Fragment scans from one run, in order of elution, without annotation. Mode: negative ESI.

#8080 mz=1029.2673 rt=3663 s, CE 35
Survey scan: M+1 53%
(821.0620 432)
(822.0370 263)
(942.5823 212)
(985.1117 5195)
(986.2268 9999)

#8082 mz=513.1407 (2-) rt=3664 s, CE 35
(162.9386 5312)
(187.0819 285)
(211.1626 1304)
(219.0902 252)
(291.1850 2861)
(325.2236 383)
(348.5563 433)
(349.1801 9999)
(367.1920 2046)
(440.1881 295)
(449.3525 281)
(467.2128 314)
(469.1395 4675)
(491.2268 562)
(495.1542 457)
(771.0273 1842)
(863.1008 662)
(881.2493 1400)

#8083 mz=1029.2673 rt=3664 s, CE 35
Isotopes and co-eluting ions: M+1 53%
(325.3669 262)
(563.8344 445)
(680.9881 249)
(758.2740 256)
(926.1744 220)
(984.5459 390)
(986.5568 2169)
(987.3451 9999)

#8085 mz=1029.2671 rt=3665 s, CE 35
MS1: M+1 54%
(821.2351 353)
(941.4963 203)
(942.6821 207)
(984.5103 456)
(985.1553 9999)

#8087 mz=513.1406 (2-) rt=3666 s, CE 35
(163.0865 4992)
(210.1555 408)
(211.1749 1422)
(232.0882 280)
(291.1712 3310)
(325.0162 534)
(349.2388 9999)
(367.2099 3396)
(440.2890 424)
(467.3195 643)
(469.2494 5527)
(491.3447 629)
(494.9254 512)
(659.2388 417)
(771.1412 1485)
(771.9313 274)
(863.0630 861)
(881.1290 1107)

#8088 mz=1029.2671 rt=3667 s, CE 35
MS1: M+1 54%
(932.5817 328)
(933.2848 214)
(943.5416 272)
(986.4055 583)
(987.2548 9999)
(1012.1233 374)

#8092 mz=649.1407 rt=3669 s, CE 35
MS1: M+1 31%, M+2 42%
(207.0592 371)
(254.9808 1622)
(256.2908 424)
(271.1480 1600)
(283.0228 2314)
(284.0596 3984)
(285.1143 2441)
(297.1275 954)
(298.0489 3938)
(299.0905 9999)
(327.1053 397)
(371.1431 297)
(428.6665 314)
(429.4796 338)
(443.2435 520)
(489.1125 871)
(607.4073 743)
(623.2085 586)

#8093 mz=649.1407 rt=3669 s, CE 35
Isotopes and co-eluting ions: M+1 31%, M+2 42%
(283.1225 448)
(284.2002 502)
(298.3151 488)
(299.1146 1721)
(353.0328 277)
(442.8909 317)
(559.9265 340)
(588.9388 218)
(590.3535 274)
(604.9767 556)
(606.2354 9999)
(611.7843 250)
(617.3668 271)
(621.0903 235)
(631.2358 328)
(632.2152 340)

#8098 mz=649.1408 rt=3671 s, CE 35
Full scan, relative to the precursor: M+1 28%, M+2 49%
(227.1637 599)
(255.1309 1836)
(271.0958 665)
(283.0086 2646)
(284.0869 3547)
(285.0251 2428)
(297.0767 975)
(298.0789 4831)
(299.1005 9999)
(327.0722 955)
(341.2102 575)
(370.9879 350)
(429.2020 954)
(443.1254 472)
(489.1485 808)
(606.1248 1377)
(607.2056 948)
(623.1346 478)

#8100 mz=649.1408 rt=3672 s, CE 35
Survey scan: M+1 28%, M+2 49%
(255.1089 485)
(283.0950 412)
(284.2213 1149)
(285.2163 489)
(298.0738 1490)
(299.1053 3169)
(443.2210 437)
(445.4579 307)
(563.1605 280)
(569.7331 453)
(590.4510 266)
(603.3670 260)
(604.0427 254)
(604.9564 1051)
(606.1734 9999)
(628.2807 248)
(631.2869 680)
(632.1979 365)

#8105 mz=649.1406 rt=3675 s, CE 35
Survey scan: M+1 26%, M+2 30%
(255.0326 370)
(284.1526 796)
(296.9599 425)
(298.1267 2301)
(299.2593 3798)
(341.1995 826)
(443.2893 481)
(459.2178 424)
(488.9958 543)
(587.2866 752)
(589.5811 592)
(603.4302 338)
(605.6331 2961)
(606.3035 9999)
(607.1614 348)
(621.1378 497)
(631.3663 658)
(632.1656 379)

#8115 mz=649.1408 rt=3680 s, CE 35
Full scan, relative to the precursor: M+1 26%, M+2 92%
(568.4727 240)
(586.2662 458)
(605.2055 9999)
(630.3416 900)

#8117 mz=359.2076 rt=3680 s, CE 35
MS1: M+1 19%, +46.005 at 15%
(173.2184 282)
(253.0692 417)
(261.2230 329)
(283.2761 521)
(287.0910 313)
(291.2340 290)
(296.8846 753)
(299.3727 341)
(313.1537 2500)
(315.1531 1880)
(323.3851 598)
(327.2766 734)
(341.2778 9999)
(343.3824 1946)
(344.2686 950)

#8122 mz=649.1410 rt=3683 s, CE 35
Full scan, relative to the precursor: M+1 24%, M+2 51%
(588.3620 282)
(605.1784 9999)
(630.2488 372)
(631.2575 427)

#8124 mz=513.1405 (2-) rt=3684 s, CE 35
(162.9684 3518)
(187.0875 1042)
(291.0903 9999)
(292.1665 1525)
(325.2056 579)
(329.3607 660)
(349.1318 8266)
(367.0853 9042)
(368.1790 864)
(440.1307 804)
(469.1413 2308)
(491.3350 1648)
(659.1157 2132)
(660.2405 665)
(863.0358 2944)
(864.3310 875)
(881.1262 4306)
(882.2103 1462)

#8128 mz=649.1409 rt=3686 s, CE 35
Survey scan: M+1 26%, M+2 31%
(603.2852 400)
(605.2283 9999)
(630.2986 275)
(631.4930 288)

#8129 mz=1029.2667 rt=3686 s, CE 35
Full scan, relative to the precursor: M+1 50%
(291.0550 246)
(325.2327 225)
(367.3139 317)
(618.5214 283)
(659.1545 447)
(704.2452 279)
(822.2075 790)
(942.3387 275)
(980.3607 336)
(986.0527 9999)
(1012.2648 218)

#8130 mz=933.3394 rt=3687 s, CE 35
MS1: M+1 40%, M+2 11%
(308.2224 206)
(465.3973 246)
(522.4476 233)
(532.4813 420)
(563.1464 232)
(605.2840 320)
(750.0135 341)
(757.2433 1098)
(799.0916 973)
(828.5783 269)
(889.3715 9999)
(906.2734 225)
(915.6330 243)

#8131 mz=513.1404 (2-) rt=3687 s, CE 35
(145.0749 738)
(162.9985 3220)
(187.0244 1145)
(291.1214 9999)
(292.0888 1252)
(349.1343 6620)
(367.1359 8153)
(368.2255 1029)
(440.1207 604)
(469.1522 1988)
(491.0542 782)
(659.0205 2641)
(660.2623 947)
(771.1186 598)
(863.2292 3217)
(864.2437 873)
(881.0598 4113)
(882.1907 1557)

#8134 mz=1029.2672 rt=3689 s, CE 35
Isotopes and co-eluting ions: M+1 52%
(291.1418 302)
(617.0543 356)
(659.2492 345)
(821.2136 864)
(843.6528 303)
(985.0979 9999)

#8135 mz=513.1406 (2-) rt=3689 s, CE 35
(145.0214 621)
(163.0651 3674)
(186.9698 860)
(291.1668 9999)
(292.2808 447)
(349.1517 7953)
(367.1373 8241)
(368.2052 379)
(431.0504 552)
(440.3387 1125)
(467.3282 491)
(469.3008 2746)
(491.1671 1116)
(659.1341 1949)
(863.1756 1504)
(864.2319 522)
(881.0972 4807)
(882.2339 883)

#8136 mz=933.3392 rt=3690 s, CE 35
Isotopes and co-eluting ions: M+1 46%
(415.4150 260)
(799.2482 1117)
(805.0700 243)
(889.2885 9999)
(914.8649 210)

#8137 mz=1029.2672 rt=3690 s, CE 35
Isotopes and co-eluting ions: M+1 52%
(660.3804 242)
(822.4492 221)
(942.1869 374)
(986.0623 9999)
(1011.3875 223)
(1012.3424 207)

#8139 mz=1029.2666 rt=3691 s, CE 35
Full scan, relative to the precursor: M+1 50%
(291.2937 218)
(659.2064 527)
(821.1387 409)
(943.3562 207)
(985.2065 9999)

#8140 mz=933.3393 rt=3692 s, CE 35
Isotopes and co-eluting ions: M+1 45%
(415.1549 202)
(417.1456 452)
(433.6510 258)
(605.3297 294)
(757.2697 390)
(799.2847 803)
(889.3264 9999)
(915.2232 206)

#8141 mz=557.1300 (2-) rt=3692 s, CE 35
(471.1519 253)
(513.1707 9999)
(535.0862 2147)

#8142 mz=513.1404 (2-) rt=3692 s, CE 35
(144.9822 1059)
(163.0333 4365)
(187.0676 759)
(211.1656 458)
(291.0844 9452)
(292.2029 529)
(307.2166 650)
(349.1807 9999)
(367.0997 7031)
(368.1406 790)
(440.4155 1118)
(469.2477 3442)
(491.2785 1756)
(495.1607 395)
(659.1884 2673)
(863.0613 2695)
(881.0007 4460)
(882.0707 1039)

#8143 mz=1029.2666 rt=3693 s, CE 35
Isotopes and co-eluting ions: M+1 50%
(660.1898 423)
(700.6620 200)
(703.9539 489)
(822.2528 655)
(986.1434 9999)
(1012.3461 237)

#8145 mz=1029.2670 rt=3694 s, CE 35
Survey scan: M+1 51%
(291.1121 210)
(659.0865 518)
(702.9586 307)
(821.2477 886)
(985.1333 9999)

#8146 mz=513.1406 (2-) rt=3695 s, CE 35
(144.9224 598)
(163.0622 5971)
(187.0163 1985)
(291.1916 9999)
(292.1669 613)
(349.1927 9394)
(367.1135 8969)
(368.1631 759)
(431.2565 643)
(440.2149 1105)
(466.4335 750)
(469.2391 4250)
(491.2421 2333)
(495.1733 681)
(659.2797 1620)
(863.2153 3042)
(881.1104 5248)
(882.1166 640)

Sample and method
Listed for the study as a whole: Petroselinum crispum, blank sample
Acquired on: LTQ-FT (Thermo Fisher Scientific)
Sample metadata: cultivar: Paramount; tissue: shoot; organism: Petroselinum crispum; treatment: greenhouse grown, 34S labeled
Project: LC-MS analysis of parsley
Accession: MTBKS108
